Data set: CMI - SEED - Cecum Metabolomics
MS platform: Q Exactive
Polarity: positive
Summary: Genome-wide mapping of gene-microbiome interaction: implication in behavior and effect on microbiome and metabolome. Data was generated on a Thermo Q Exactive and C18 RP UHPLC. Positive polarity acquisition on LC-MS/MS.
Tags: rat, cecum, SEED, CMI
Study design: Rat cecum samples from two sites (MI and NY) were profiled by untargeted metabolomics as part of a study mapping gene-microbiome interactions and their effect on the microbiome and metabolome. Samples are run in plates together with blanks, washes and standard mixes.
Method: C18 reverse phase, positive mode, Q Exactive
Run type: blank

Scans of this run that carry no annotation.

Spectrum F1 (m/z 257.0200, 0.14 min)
strong (>30%): 189.0323 111.0893
medium (5-30%): 140.0679 115.9799

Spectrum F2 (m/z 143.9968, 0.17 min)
strong (>30%): 84.9598
medium (5-30%): 122.0193 120.9805 120.0235 102.9703 102.9482
weak (<5%): 97.0076

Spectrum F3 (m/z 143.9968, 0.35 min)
strong (>30%): 84.9598
medium (5-30%): 122.0192 120.9808 120.0238 102.9701

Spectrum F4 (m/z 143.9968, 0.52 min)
strong (>30%): 84.9598
medium (5-30%): 122.0192 120.9809 120.0237 102.9703 97.0075

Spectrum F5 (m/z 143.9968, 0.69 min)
strong (>30%): 84.9598
medium (5-30%): 122.0192 120.9806 120.0237 102.9702 97.0077

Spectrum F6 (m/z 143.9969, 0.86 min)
strong (>30%): 84.9599
medium (5-30%): 122.0192 120.9806 120.0237 102.9704 97.0076

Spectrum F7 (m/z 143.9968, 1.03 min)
strong (>30%): 84.9598
medium (5-30%): 122.0191 120.0237 102.9702 97.0077
weak (<5%): 120.9811

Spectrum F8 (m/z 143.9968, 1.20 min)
strong (>30%): 84.9598
medium (5-30%): 122.0192 120.9811 120.0236 102.9703 97.0077

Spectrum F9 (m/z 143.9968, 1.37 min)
strong (>30%): 84.9598
medium (5-30%): 122.0192 120.0236 102.9702 97.0076
weak (<5%): 120.9809

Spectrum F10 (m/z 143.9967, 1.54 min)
strong (>30%): 84.9598
medium (5-30%): 122.0192 120.9808 120.0235 102.9702
weak (<5%): 97.0077

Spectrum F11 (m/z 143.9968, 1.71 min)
strong (>30%): 84.9598
medium (5-30%): 122.0192 120.0236 102.9702 97.0080
weak (<5%): 120.9813

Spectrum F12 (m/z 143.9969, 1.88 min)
strong (>30%): 122.0193 84.9598
medium (5-30%): 121.9666 120.9811 120.0237 102.9702 97.0076
weak (<5%): 60.9583

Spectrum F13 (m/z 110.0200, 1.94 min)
strong (>30%): 87.0041
medium (5-30%): 96.0093 77.9990
weak (<5%): 67.0544

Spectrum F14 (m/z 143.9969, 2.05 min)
strong (>30%): 122.0193 120.0237 84.9599
medium (5-30%): 121.9664 102.9703 97.0077 88.0233 79.0180 60.9581

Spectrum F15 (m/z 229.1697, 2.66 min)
strong (>30%): 229.1703
weak (<5%): 97.9102 60.0451

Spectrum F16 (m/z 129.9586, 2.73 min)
strong (>30%): 113.9637 87.0041
medium (5-30%): 124.9530 106.9426 96.0095 90.9476 88.9321 88.0757 86.0064 77.9989 72.9374

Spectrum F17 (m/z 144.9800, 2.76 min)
strong (>30%): 121.9662
medium (5-30%): 103.9556 62.9295
weak (<5%): 144.9822

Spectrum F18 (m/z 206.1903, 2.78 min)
strong (>30%): 206.1904 115.9642
medium (5-30%): 184.0015 175.8665 148.1123 133.9747 116.0531 113.9642
weak (<5%): 102.0787 63.8856

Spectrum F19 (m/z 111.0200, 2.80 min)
strong (>30%): 87.0041 70.0655
medium (5-30%): 84.8773 77.9993 74.0755 70.8890

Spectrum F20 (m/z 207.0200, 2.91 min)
strong (>30%): 115.9641
medium (5-30%): 158.9915 148.1120 133.9745 113.9631
weak (<5%): 184.0005 115.0148

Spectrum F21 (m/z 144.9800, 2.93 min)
strong (>30%): 121.9661
medium (5-30%): 103.9555 62.9294
weak (<5%): 144.9822

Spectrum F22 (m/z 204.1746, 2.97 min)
strong (>30%): 204.1746 131.9742 113.9637
medium (5-30%): 154.9904 72.9374

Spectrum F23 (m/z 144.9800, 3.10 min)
strong (>30%): 121.9661
medium (5-30%): 103.9555 62.9295
weak (<5%): 144.9822

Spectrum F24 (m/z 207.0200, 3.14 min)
strong (>30%): 115.9640
medium (5-30%): 184.0012 133.9746
weak (<5%): 148.1123

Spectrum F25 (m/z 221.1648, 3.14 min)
strong (>30%): 221.1652 156.9695 138.9589
medium (5-30%): 183.8221 162.1283 113.9637
weak (<5%): 66.8956

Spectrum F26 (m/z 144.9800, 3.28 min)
strong (>30%): 121.9660
medium (5-30%): 103.9556 62.9294

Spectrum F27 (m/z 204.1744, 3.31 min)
strong (>30%): 204.1744 131.9741 113.9636
medium (5-30%): 154.9907 72.9375
weak (<5%): 148.1126

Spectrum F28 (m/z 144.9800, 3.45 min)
strong (>30%): 121.9660
medium (5-30%): 144.9825 120.9652 103.9554 62.9294

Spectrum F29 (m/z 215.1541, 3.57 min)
strong (>30%): 215.1535 151.9389
medium (5-30%): 193.0367 172.8807 133.9301 67.9480
weak (<5%): 99.0850 56.9652

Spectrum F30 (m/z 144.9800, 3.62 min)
strong (>30%): 121.9661
medium (5-30%): 120.9650 103.9556 62.9295
weak (<5%): 144.9821

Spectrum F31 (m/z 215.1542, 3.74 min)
strong (>30%): 215.1543
medium (5-30%): 186.8568 151.9392 133.9289

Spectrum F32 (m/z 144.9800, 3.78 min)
strong (>30%): 121.9661
medium (5-30%): 120.9650 103.9554 62.9294

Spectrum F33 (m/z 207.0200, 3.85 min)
strong (>30%): 115.9640
medium (5-30%): 184.0011 165.9909 133.9745

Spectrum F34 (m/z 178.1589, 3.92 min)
strong (>30%): 178.1588
weak (<5%): 155.9747

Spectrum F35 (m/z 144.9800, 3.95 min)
strong (>30%): 121.9661
medium (5-30%): 120.9652 103.9556 62.9294

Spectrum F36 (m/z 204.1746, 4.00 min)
strong (>30%): 204.1750 131.9742 113.9637
medium (5-30%): 69.9143 61.0923 57.0371

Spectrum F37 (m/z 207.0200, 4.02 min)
strong (>30%): 133.9746 115.9640
medium (5-30%): 184.0016

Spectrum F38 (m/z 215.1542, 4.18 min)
strong (>30%): 215.1543
medium (5-30%): 151.9400 133.9295 85.9875 57.9453

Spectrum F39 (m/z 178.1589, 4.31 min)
strong (>30%): 178.1590
weak (<5%): 147.9008 74.0552

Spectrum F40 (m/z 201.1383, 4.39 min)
strong (>30%): 201.1383
weak (<5%): 180.8902 172.0981 135.9698 117.9595 89.9266 70.0452

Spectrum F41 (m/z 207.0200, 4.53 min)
strong (>30%): 115.9640
medium (5-30%): 184.0014 165.9905 133.9746 116.9717

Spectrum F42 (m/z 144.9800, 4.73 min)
strong (>30%): 121.9660
medium (5-30%): 144.9818 120.9646 103.9556 62.9295

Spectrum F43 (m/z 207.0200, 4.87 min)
strong (>30%): 133.9744 115.9640
medium (5-30%): 184.0016 165.9912 156.9913
weak (<5%): 116.9719

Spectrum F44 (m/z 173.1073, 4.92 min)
strong (>30%): 173.1067
medium (5-30%): 118.9671
weak (<5%): 141.9821 56.0582

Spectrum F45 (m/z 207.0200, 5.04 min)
strong (>30%): 115.9640
medium (5-30%): 184.0016 165.9906 133.9745

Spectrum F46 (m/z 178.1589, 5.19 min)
strong (>30%): 178.1587
medium (5-30%): 155.9747
weak (<5%): 122.7307 94.2215 73.2231 63.8344

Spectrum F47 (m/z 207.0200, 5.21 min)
strong (>30%): 133.9746 115.9641
medium (5-30%): 184.0015 165.9912 116.9719

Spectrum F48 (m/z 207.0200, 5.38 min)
strong (>30%): 115.9641
medium (5-30%): 184.0019 165.9910 133.9747
weak (<5%): 156.9904

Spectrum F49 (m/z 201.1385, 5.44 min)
strong (>30%): 201.1383
medium (5-30%): 117.9594
weak (<5%): 173.1073 59.0806

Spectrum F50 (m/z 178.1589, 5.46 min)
strong (>30%): 178.1588
medium (5-30%): 155.9744
weak (<5%): 56.9536

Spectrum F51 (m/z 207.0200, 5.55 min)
strong (>30%): 115.9640
medium (5-30%): 184.0012 165.9905 133.9745
weak (<5%): 116.9717

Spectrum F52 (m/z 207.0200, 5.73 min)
strong (>30%): 133.9746 115.9640
medium (5-30%): 184.0023 165.1141
weak (<5%): 113.9640

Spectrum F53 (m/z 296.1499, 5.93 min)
strong (>30%): 296.1489 231.8999
medium (5-30%): 278.1395 254.1387 249.9643 249.9104 232.9005 218.8693 213.8889 208.8838 117.9594 113.9634 90.9771 80.9480

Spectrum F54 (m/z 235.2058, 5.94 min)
strong (>30%): 235.2048
weak (<5%): 72.0819

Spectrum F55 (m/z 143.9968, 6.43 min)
strong (>30%): 122.0192 121.9662 84.9598
medium (5-30%): 120.9806 120.9652 120.0236 103.9556 102.9703 97.0076 88.0230 79.0181 62.9295 60.9581

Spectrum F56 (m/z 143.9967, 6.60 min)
strong (>30%): 122.0192 121.9662 120.0236 84.9598
medium (5-30%): 120.9808 102.9702 97.0076 79.0181 62.9295 60.9581
weak (<5%): 103.9557

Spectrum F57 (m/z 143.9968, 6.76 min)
strong (>30%): 122.0192 84.9597
medium (5-30%): 121.9660 120.9808 120.0235 102.9702 97.0076

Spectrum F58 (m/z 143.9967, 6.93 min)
strong (>30%): 84.9597
medium (5-30%): 122.0191 120.9806 120.0234 102.9702 97.0077
weak (<5%): 102.9481

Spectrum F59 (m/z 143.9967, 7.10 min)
strong (>30%): 84.9597
medium (5-30%): 122.0191 120.9807 120.0235 102.9701

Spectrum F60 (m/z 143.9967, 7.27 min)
strong (>30%): 84.9597
medium (5-30%): 122.0191 120.0236 102.9702 97.0073
weak (<5%): 120.9812

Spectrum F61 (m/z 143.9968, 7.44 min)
strong (>30%): 84.9598
medium (5-30%): 122.0193 120.9808 120.0235 102.9703 97.0077

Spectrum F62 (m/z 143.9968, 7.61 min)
strong (>30%): 84.9597
medium (5-30%): 122.0191 120.9806 120.0234 102.9701 97.0075

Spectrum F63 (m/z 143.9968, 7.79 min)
strong (>30%): 84.9597
medium (5-30%): 122.0192 120.0235 102.9703 97.0075
weak (<5%): 120.9807

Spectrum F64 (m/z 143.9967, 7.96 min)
strong (>30%): 84.9598
medium (5-30%): 122.0191 120.0237 102.9702 97.0075
weak (<5%): 120.9809

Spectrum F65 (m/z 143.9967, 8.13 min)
strong (>30%): 84.9597
medium (5-30%): 122.0191 120.0235 102.9701 97.0076
weak (<5%): 120.9810

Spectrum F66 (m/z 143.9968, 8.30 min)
strong (>30%): 84.9598
medium (5-30%): 122.0192 120.0235 102.9702 97.0077

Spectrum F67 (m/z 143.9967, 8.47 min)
strong (>30%): 84.9597
medium (5-30%): 122.0192 120.9807 120.0236 102.9702 97.0073

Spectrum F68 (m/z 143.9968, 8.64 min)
strong (>30%): 84.9598
medium (5-30%): 122.0192 120.9806 120.0235 102.9702 97.0075

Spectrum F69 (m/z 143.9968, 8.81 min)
strong (>30%): 84.9598
medium (5-30%): 122.0192 120.0235 102.9702 97.0075
weak (<5%): 120.9807

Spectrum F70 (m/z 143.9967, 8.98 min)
strong (>30%): 84.9597
medium (5-30%): 122.0191 120.9807 120.0235 102.9702
weak (<5%): 97.0076

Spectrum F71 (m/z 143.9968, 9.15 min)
strong (>30%): 84.9598
medium (5-30%): 122.0192 120.0235 102.9703 97.0075

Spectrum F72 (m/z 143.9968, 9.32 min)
strong (>30%): 84.9598
medium (5-30%): 122.0191 120.9806 120.0236 102.9702 97.0076

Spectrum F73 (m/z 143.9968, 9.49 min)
strong (>30%): 84.9598
medium (5-30%): 122.0193 120.0236 102.9703 97.0078

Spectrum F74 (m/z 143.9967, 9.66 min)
strong (>30%): 84.9597
medium (5-30%): 122.0191 120.9806 120.0235 102.9702
weak (<5%): 97.0077

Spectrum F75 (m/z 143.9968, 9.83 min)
strong (>30%): 84.9598
medium (5-30%): 122.0192 120.9809 120.0235 102.9703 97.0076

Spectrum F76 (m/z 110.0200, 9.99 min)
strong (>30%): 87.0041
medium (5-30%): 96.0094 77.9990
weak (<5%): 108.1491 62.0723

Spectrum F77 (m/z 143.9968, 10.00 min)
strong (>30%): 122.0193 84.9598
medium (5-30%): 121.9664 120.0235 102.9702 97.0076 60.9581

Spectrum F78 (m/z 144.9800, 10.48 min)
strong (>30%): 121.9661
medium (5-30%): 103.9555 62.9295

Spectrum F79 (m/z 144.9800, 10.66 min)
strong (>30%): 121.9661
medium (5-30%): 103.9555 62.9294

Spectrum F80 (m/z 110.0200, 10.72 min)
strong (>30%): 87.0041
medium (5-30%): 96.0093 77.9989

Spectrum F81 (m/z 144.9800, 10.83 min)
strong (>30%): 121.9661
medium (5-30%): 103.9555 62.9295
weak (<5%): 144.9822

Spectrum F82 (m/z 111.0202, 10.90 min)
strong (>30%): 87.0041 70.0655
medium (5-30%): 86.9207 83.0215

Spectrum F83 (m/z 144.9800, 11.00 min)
strong (>30%): 121.9661
medium (5-30%): 103.9555 62.9294
weak (<5%): 144.9820

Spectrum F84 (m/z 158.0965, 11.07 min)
strong (>30%): 158.0966
medium (5-30%): 117.9599 102.0917
weak (<5%): 136.8233 115.9652 107.0834 86.0126 76.9335

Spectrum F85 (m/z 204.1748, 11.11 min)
strong (>30%): 204.1746 131.9743 113.9637
medium (5-30%): 154.9907
weak (<5%): 72.9375

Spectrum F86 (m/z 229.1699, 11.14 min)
strong (>30%): 229.1698
weak (<5%): 193.8582 95.9273

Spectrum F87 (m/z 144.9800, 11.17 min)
strong (>30%): 121.9662
medium (5-30%): 103.9556 62.9295
weak (<5%): 144.9823

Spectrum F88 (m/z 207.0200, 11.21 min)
strong (>30%): 133.9747 115.9640
medium (5-30%): 184.0022 165.9909

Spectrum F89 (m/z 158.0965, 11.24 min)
strong (>30%): 158.0963 117.9596 102.0911
medium (5-30%): 76.9331
weak (<5%): 135.9697 63.0128

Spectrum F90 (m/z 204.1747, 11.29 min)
strong (>30%): 204.1750 131.9744 113.9637
medium (5-30%): 154.9901
weak (<5%): 138.9877

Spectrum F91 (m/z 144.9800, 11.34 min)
strong (>30%): 121.9662
medium (5-30%): 103.9556 62.9295
weak (<5%): 144.9823 120.9648
